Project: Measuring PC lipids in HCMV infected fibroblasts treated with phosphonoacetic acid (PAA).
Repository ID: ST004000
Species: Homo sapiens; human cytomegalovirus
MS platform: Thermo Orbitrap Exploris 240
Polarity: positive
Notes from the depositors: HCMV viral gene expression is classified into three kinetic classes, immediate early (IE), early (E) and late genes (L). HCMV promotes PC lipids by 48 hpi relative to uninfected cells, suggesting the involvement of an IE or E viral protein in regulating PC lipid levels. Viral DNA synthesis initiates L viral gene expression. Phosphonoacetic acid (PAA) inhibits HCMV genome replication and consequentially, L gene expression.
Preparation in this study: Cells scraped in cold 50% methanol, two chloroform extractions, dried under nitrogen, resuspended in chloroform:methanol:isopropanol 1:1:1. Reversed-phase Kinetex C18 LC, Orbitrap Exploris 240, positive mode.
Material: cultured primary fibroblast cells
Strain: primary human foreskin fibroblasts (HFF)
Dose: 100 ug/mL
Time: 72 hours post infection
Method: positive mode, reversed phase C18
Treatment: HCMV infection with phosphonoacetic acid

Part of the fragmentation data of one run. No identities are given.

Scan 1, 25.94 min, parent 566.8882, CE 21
67.0343 [16] | 120.9715 [14] | 148.0560 [15] | 202.0778 [100] | 203.0824 [17] | 220.9598 [15] | 420.0910 [16]

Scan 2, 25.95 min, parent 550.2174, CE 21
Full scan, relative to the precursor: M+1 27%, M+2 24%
59.0908 [19] | 75.0410 [18] | 202.0782 [100] | 239.0953 [25] | 550.2168 [32]

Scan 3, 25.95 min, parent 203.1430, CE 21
93.9477 [13] | 116.1283 [14] | 155.0384 [16] | 203.1433 [100]

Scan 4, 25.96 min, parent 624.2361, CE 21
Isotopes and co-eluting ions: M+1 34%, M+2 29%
96.0907 [43] | 109.1343 [43] | 148.0649 [40] | 167.2152 [40] | 221.0841 [55] | 239.0945 [60] | 247.2192 [48] | 250.2149 [45] |
295.1030 [79] | 298.6965 [54] | 332.7953 [43] | 515.2461 [43] | 564.3394 [45] | 624.2375 [100]

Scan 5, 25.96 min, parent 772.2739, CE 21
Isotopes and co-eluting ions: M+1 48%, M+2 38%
172.2228 [41] | 295.1029 [39] | 324.7125 [35] | 430.9194 [43] | 462.1355 [38] | 772.2710 [100]

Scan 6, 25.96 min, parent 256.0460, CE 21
98.8700 [7] | 107.0408 [8] | 194.0093 [52] | 256.0457 [100]

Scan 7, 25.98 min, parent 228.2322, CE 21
72.9466 [6] | 79.9659 [6] | 84.1068 [6] | 137.9115 [5] | 228.2323 [100]

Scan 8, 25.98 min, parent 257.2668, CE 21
72.0736 [6] | 181.9636 [6] | 257.2668 [100]

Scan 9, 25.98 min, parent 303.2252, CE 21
64.3471 [24] | 65.1308 [23] | 82.3358 [25] | 83.9454 [23] | 85.5405 [28] | 87.6951 [24] | 90.5302 [26] | 91.4473 [29] |
91.7367 [21] | 102.1277 [100] | 126.5385 [25] | 146.7059 [23] | 159.2346 [23] | 166.2459 [32] | 202.4950 [24]

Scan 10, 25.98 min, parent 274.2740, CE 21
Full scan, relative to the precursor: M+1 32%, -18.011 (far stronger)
61.5831 [15] | 70.9480 [18] | 73.5206 [15] | 83.5182 [16] | 86.3872 [16] | 96.3660 [14] | 96.6000 [15] | 117.4773 [15] |
119.0643 [16] | 133.6632 [15] | 158.3636 [16] | 194.6103 [16] | 201.3184 [15] | 274.2743 [100]

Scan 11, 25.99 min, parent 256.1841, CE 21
181.7816 [2] | 194.0090 [12] | 256.1841 [100]

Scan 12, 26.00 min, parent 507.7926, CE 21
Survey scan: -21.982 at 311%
203.0852 [100] | 279.3131 [16] | 282.0665 [14] | 300.0138 [16] | 392.4043 [15] | 402.2545 [15]

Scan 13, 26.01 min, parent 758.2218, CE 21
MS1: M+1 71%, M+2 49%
109.9735 [2] | 149.0451 [8] | 167.0558 [7] | 198.8033 [3] | 203.0852 [17] | 210.2680 [2] | 221.0847 [7] | 225.0432 [5] |
239.0953 [6] | 281.0504 [14] | 285.0093 [3] | 299.0615 [35] | 341.0161 [4] | 344.9750 [4] | 355.0704 [15] | 359.0278 [18] |
377.2246 [3] | 383.3440 [2] | 415.0366 [11] | 429.0886 [12] | 503.1060 [13] | 758.2213 [100]

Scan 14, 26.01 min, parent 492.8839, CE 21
72.9601 [13] | 102.1276 [67] | 158.9641 [47] | 203.0854 [100] | 211.8438 [15] | 220.9347 [16] | 305.8389 [11] | 433.1764 [12] |
492.8831 [22]

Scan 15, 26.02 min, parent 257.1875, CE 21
87.0990 [9] | 101.9879 [8] | 126.0917 [9] | 197.8311 [10] | 257.1875 [100]

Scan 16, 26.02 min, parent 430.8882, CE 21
93.0586 [44] | 158.9640 [100] | 161.1481 [42] | 330.7936 [51] | 353.3065 [48]

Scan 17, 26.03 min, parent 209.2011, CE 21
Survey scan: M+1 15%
112.9110 [2] | 202.0898 [3] | 209.2012 [100]

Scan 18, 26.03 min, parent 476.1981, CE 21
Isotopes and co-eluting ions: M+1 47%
65.9916 [100] | 90.9435 [81] | 117.0654 [91] | 258.9088 [88] | 403.7222 [90]

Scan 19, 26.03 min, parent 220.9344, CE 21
84.9820 [22] | 86.9996 [30] | 90.9766 [100] | 101.8977 [22] | 103.0520 [27] | 160.1918 [23] | 165.0546 [26] | 220.9335 [26]

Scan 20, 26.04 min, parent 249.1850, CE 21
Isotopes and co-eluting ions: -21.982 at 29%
56.9082 [19] | 70.9693 [19] | 79.9070 [18] | 124.9462 [18] | 229.8900 [24] | 249.1842 [100]

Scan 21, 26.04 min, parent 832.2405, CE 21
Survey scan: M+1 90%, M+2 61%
90.0599 [4] | 117.0715 [4] | 221.0849 [9] | 225.0427 [5] | 239.0950 [6] | 241.0013 [5] | 281.0503 [7] | 299.0615 [11] |
355.0699 [54] | 359.0271 [6] | 415.0382 [5] | 429.0891 [6] | 710.5842 [4] | 799.3866 [5] | 832.2402 [100]

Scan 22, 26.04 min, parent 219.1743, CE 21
90.1135 [6] | 123.1174 [5] | 186.1309 [5] | 219.1743 [100]

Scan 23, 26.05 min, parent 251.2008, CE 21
64.9295 [15] | 76.0242 [16] | 97.1114 [15] | 178.1156 [17] | 203.0855 [100] | 223.0751 [17] | 251.2002 [53]

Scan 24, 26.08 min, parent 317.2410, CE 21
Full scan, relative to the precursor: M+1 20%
102.1277 [100] | 122.8646 [21] | 182.9543 [23]

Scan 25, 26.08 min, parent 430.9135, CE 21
56.9658 [44] | 98.9843 [85] | 128.1175 [42] | 158.9644 [100] | 173.9044 [43] | 188.0353 [50] | 200.0105 [50] | 204.1660 [44] |
208.9529 [53] | 277.3401 [46] | 296.9519 [45] | 320.9181 [47] | 340.1534 [51] | 349.7809 [43]

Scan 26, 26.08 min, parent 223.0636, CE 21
76.0900 [12] | 98.8937 [11] | 149.0231 [23] | 199.2482 [15] | 223.0639 [100]

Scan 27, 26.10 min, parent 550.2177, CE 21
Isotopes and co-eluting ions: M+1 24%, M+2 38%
78.9589 [17] | 80.9479 [16] | 123.9178 [15] | 127.1643 [15] | 135.8244 [15] | 142.8317 [17] | 150.0692 [18] | 203.0858 [100] |
207.7836 [16] | 239.0957 [23] | 327.8571 [19]

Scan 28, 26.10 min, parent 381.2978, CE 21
54.4786 [80] | 58.4889 [79] | 60.6785 [81] | 68.2423 [80] | 102.0571 [88] | 119.7148 [84] | 195.1240 [100] | 231.5184 [91] |
234.5718 [81] | 240.9312 [78] | 245.6307 [80]

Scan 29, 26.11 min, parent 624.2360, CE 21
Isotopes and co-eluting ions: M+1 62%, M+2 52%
67.0284 [34] | 80.9908 [36] | 93.9515 [33] | 161.8520 [36] | 191.8568 [36] | 209.7547 [33] | 221.0848 [61] | 244.8372 [35] |
295.1031 [100] | 369.1201 [57] | 624.2358 [100]

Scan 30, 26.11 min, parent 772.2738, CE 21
81.0882 [20] | 168.1465 [20] | 203.0852 [100] | 239.0950 [30] | 391.0458 [17] | 427.3363 [18] | 483.3822 [17] | 634.4988 [17] |
772.2715 [35]

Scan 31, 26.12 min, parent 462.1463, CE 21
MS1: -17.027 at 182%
59.0114 [53] | 77.0709 [54] | 100.0972 [58] | 202.0897 [100] | 411.6761 [68] | 442.1009 [61] | 445.7012 [67]

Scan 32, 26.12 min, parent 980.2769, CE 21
140.9629 [14] | 203.0852 [100] | 204.8592 [13] | 304.9232 [13] | 374.2750 [13] | 795.1603 [13] | 980.2740 [20]

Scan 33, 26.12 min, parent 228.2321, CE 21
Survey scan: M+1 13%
70.9217 [7] | 124.1533 [5] | 144.8855 [8] | 189.1078 [7] | 203.0859 [29] | 228.2322 [100]

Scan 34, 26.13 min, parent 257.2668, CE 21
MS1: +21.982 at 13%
52.0305 [6] | 69.8871 [6] | 203.0855 [40] | 251.0164 [7] | 257.2668 [100]

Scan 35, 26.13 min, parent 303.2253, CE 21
91.9831 [18] | 102.1279 [55] | 115.1461 [19] | 128.1409 [20] | 202.0777 [100] | 203.0847 [23] | 211.0240 [20]

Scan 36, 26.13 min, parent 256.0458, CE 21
88.0756 [12] | 105.1113 [9] | 106.9451 [8] | 149.0181 [8] | 194.0090 [67] | 202.0777 [61] | 215.9197 [8] | 249.0877 [7] |
256.0458 [100]

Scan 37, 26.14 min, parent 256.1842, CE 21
194.0093 [13] | 202.0775 [9] | 256.1842 [100]

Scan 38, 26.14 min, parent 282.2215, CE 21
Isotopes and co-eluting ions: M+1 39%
90.9769 [33] | 127.8411 [20] | 202.0780 [75] | 203.0853 [28] | 245.0955 [20] | 275.1434 [19] | 282.2215 [100]

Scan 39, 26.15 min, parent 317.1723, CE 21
68.0235 [13] | 102.1278 [44] | 141.1472 [15] | 202.0780 [100] | 299.1630 [18]

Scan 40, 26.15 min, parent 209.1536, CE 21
119.8915 [14] | 124.9543 [12] | 149.0231 [20] | 190.8821 [13] | 202.0774 [91] | 203.0845 [18] | 209.1538 [100]
